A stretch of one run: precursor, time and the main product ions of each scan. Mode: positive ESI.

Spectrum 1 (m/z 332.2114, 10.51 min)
(98.9845,23)
(176.9895,2)
(210.0561,10)
(228.0667,5)
(259.8781,3)
(260.8747,11)
(268.2634,12)
(269.2668,29)
(270.2698,100)
(271.2728,9)
(286.8532,4)
(303.8674,4)
(304.8643,13)
(332.2124,42)

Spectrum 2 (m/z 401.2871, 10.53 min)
(57.0706,1)
(69.0706,1)
(90.9771,1)
(127.0327,4)
(168.0765,4)
(181.0862,3)
(201.0555,1)
(202.0656,1)
(215.0069,1)
(219.1755,3)
(301.1260,4)
(357.1400,15)
(358.1392,1)
(401.2877,100)

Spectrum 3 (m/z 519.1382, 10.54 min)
(73.0473,8)
(91.0578,33)
(149.0443,15)
(167.0554,38)
(225.0433,4)
(239.0936,7)
(281.0505,10)
(299.0617,100)
(300.0631,9)
(314.0847,3)
(344.9766,26)
(359.0277,10)
(415.0388,3)
(447.2920,4)

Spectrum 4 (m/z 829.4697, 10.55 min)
(146.9211,3)
(415.2070,6)
(529.3634,34)
(530.3755,6)
(557.3934,19)
(575.2424,5)
(612.3966,4)
(661.4064,41)
(662.4058,4)
(669.4320,100)
(670.4327,16)
(829.4708,41)

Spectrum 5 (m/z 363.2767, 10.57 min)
(59.0498,2)
(90.9768,2)
(98.9846,2)
(253.0745,3)
(266.2476,67)
(271.0858,3)
(272.8737,3)
(279.0540,3)
(297.0641,20)
(302.2242,100)
(303.2277,7)
(317.1439,2)
(336.8011,5)

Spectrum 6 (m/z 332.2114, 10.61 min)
(98.9845,25)
(176.9890,2)
(210.0562,8)
(228.0668,5)
(259.8777,3)
(260.8748,11)
(268.2633,12)
(269.2668,28)
(270.2699,100)
(271.2729,10)
(286.8542,3)
(303.8678,5)
(304.8644,12)
(332.2125,43)

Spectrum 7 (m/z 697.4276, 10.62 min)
(86.0349,7)
(98.0490,4)
(213.2314,4)
(275.1396,7)
(303.1703,8)
(434.4792,5)
(491.2945,6)
(528.3495,5)
(529.3627,100)
(530.3754,7)
(557.3953,33)
(612.3962,8)
(669.4352,68)
(697.4220,10)

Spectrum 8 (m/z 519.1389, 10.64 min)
(67.0702,17)
(73.0474,5)
(91.0580,26)
(149.0452,14)
(167.0555,48)
(225.0430,4)
(239.0958,11)
(281.0522,10)
(299.0616,100)
(300.0621,13)
(344.9755,20)
(353.1729,6)
(359.0286,11)
(415.0370,4)

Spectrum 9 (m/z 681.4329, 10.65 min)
(427.2086,21)
(428.2142,1)
(681.4329,100)

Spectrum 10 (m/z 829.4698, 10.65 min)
(303.1712,5)
(415.2081,10)
(433.2185,2)
(490.3534,3)
(529.3646,38)
(530.3683,6)
(557.3943,14)
(661.4053,36)
(662.4061,6)
(669.4328,100)
(670.4362,18)
(697.4263,7)
(744.4444,5)
(829.4730,10)

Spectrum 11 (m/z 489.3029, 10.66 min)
(80.0397,1)
(156.9867,1)
(187.1430,1)
(190.1955,1)
(264.0387,5)
(353.1742,2)
(362.7807,1)
(427.2093,1)
(462.4355,1)
(489.3009,100)

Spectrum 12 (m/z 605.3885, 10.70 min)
(51.0784,2)
(61.9690,2)
(95.9506,1)
(159.1436,2)
(179.1584,2)
(222.9278,2)
(277.0415,2)
(605.3876,100)

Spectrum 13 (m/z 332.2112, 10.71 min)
(98.9846,28)
(176.9890,2)
(210.0562,9)
(228.0671,5)
(259.8787,3)
(260.8747,10)
(268.2634,12)
(269.2667,29)
(270.2699,100)
(271.2724,10)
(286.8542,4)
(303.8672,4)
(304.8645,12)
(332.2124,41)

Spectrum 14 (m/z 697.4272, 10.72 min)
(169.0720,4)
(180.0877,3)
(275.1394,10)
(303.1700,10)
(415.2084,4)
(490.3531,4)
(529.3636,100)
(530.3735,10)
(555.3790,8)
(557.3942,24)
(612.4011,12)
(669.4327,72)
(670.4367,10)
(697.4205,8)

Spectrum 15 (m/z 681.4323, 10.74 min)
(367.1906,1)
(427.2086,22)
(428.2097,2)
(681.4327,100)

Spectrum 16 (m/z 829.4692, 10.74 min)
(180.0883,5)
(303.1699,4)
(415.2065,8)
(529.3635,40)
(530.3710,7)
(557.3956,17)
(612.3992,3)
(661.4056,35)
(662.4099,6)
(669.4326,100)
(670.4344,18)
(697.4291,4)
(744.4384,6)
(829.4695,6)

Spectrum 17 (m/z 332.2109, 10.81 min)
(98.9845,28)
(176.9887,2)
(210.0562,9)
(228.0670,6)
(259.8772,4)
(260.8747,13)
(268.2635,12)
(269.2667,28)
(270.2698,100)
(271.2727,9)
(286.8538,3)
(303.8672,5)
(304.8644,14)
(332.2125,46)

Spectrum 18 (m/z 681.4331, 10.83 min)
(59.0332,1)
(131.0686,1)
(158.0612,1)
(404.0336,1)
(425.8550,1)
(427.2082,21)
(428.2119,1)
(573.1734,1)
(681.4331,100)

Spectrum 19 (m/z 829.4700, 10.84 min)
(66.9148,16)
(180.0877,5)
(275.1395,3)
(303.1695,3)
(415.2105,4)
(529.3641,42)
(530.3691,3)
(557.3904,15)
(601.4407,3)
(661.4082,30)
(662.4139,3)
(669.4323,100)
(670.4345,15)
(744.4327,3)

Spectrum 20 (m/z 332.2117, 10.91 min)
(66.9012,3)
(98.9846,35)
(210.0562,11)
(228.0669,6)
(259.8784,4)
(260.8748,11)
(268.2633,12)
(269.2668,29)
(270.2699,100)
(271.2724,9)
(286.8542,4)
(303.8671,4)
(304.8646,14)
(332.2125,45)

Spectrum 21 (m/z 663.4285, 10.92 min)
(85.8761,2)
(155.9803,2)
(314.8302,2)
(330.1179,2)
(470.7463,2)
(509.1305,2)
(558.2071,2)
(663.4292,100)

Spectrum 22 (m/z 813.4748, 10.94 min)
(427.2098,2)
(559.2509,18)
(560.2534,2)
(681.4321,9)
(682.4379,1)
(813.4751,100)

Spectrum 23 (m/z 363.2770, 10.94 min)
(59.0498,3)
(99.0444,3)
(253.0755,3)
(266.2479,69)
(267.2524,3)
(271.0856,2)
(272.8747,3)
(279.0555,7)
(297.0651,19)
(302.2245,100)
(303.2294,8)
(336.8031,9)
(348.8617,2)
(353.1724,2)

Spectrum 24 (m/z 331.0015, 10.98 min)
(98.9845,14)
(258.8770,3)
(268.2634,15)
(269.2667,100)
(270.2698,11)
(302.8669,3)

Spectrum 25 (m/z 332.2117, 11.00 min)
(98.9845,25)
(176.9890,2)
(210.0561,9)
(228.0668,4)
(259.8775,4)
(260.8748,11)
(268.2632,11)
(269.2668,30)
(270.2698,100)
(271.2724,10)
(286.8539,4)
(303.8677,5)
(304.8646,13)
(332.2124,39)

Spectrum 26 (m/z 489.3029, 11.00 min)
(69.0947,1)
(188.1266,1)
(218.0614,1)
(264.0391,5)
(301.1379,1)
(362.7826,4)
(374.0623,1)
(405.8383,1)
(431.1991,1)
(474.9475,1)
(489.2970,100)

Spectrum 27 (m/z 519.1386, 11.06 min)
(73.0473,5)
(91.0577,30)
(149.0451,13)
(167.0554,44)
(223.0625,4)
(239.0955,7)
(281.0514,13)
(287.1475,3)
(299.0614,100)
(300.0618,12)
(344.9755,24)
(359.0280,12)
(420.8916,4)
(451.7925,3)

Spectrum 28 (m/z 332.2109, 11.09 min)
(98.9846,28)
(176.9893,3)
(210.0564,8)
(228.0665,5)
(259.8780,4)
(260.8747,10)
(268.2633,12)
(269.2668,30)
(270.2698,100)
(271.2727,10)
(286.8548,3)
(303.8681,3)
(304.8648,12)
(332.2123,43)

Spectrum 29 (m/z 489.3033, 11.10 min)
(135.1790,1)
(172.2044,1)
(264.0405,2)
(281.9110,1)
(336.8018,2)
(362.7810,1)
(489.2963,100)

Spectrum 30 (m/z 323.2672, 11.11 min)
(59.0499,29)
(101.0602,5)
(112.0512,11)
(232.8351,12)
(246.9117,15)
(250.8453,10)
(256.8799,9)
(262.2140,95)
(269.8920,17)
(294.8359,100)
(295.8369,14)
(298.8738,9)
(300.8687,15)
(323.2628,22)

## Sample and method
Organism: Bathymodiolus brooksi
MS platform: Q Exactive
Study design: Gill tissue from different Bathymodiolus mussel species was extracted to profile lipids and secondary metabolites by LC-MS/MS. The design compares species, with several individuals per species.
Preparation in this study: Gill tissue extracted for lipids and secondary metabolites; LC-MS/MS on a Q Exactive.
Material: gill tissue
Data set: Bathymodiolus comp
